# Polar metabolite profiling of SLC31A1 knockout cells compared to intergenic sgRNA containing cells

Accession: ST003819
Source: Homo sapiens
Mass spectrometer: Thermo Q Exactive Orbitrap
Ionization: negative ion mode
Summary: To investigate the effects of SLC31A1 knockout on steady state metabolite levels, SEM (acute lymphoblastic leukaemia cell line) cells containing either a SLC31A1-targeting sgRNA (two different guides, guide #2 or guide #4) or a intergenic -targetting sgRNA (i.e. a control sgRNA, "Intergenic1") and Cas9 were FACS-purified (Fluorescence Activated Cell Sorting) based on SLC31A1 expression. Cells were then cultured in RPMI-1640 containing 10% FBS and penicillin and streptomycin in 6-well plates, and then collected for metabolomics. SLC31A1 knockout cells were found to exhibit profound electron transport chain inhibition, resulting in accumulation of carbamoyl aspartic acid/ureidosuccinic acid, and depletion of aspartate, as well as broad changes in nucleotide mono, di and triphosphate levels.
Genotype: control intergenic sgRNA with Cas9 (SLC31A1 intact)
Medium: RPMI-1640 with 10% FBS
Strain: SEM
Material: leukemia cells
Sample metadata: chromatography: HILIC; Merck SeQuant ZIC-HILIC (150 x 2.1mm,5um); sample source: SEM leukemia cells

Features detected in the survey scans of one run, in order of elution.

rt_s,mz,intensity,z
557,166.054,6.0e5,-
557,234.062,4.7e5,-
557,247.093,2.6e5,-
557,239.004,2.1e5,-
558,264.072,2.0e6,1
558,127.051,1.5e6,-
558,171.030,1.3e6,-
558,363.093,6.2e5,-
558,121.041,4.0e5,-
558,151.051,2.1e5,-
558,224.020,2.0e5,-
560,303.036,8.3e5,-
560,165.020,6.7e5,-
560,391.080,6.4e5,-
560,295.056,6.0e5,-
560,135.025,4.2e5,-
560,523.111,3.5e5,-
560,361.069,2.6e5,-
560,435.099,1.8e5,-
560,341.019,1.7e5,-
561,437.074,2.0e6,1
561,375.057,1.1e6,1
561,458.040,8.8e5,-
561,85.029,7.4e5,-
561,397.025,6.2e5,-
561,436.078,5.4e5,-
561,435.059,4.4e5,-
561,236.020,4.0e5,-
561,111.020,3.6e5,-
561,390.084,2.9e5,-
561,98.025,2.3e5,-
561,364.043,2.3e5,-
561,208.025,2.3e5,-
561,384.058,2.1e5,-
561,301.020,1.9e5,-
562,309.082,8.7e5,-
562,157.014,8.3e5,-
562,300.072,6.5e5,-
562,218.067,5.8e5,-
562,283.067,5.4e5,-
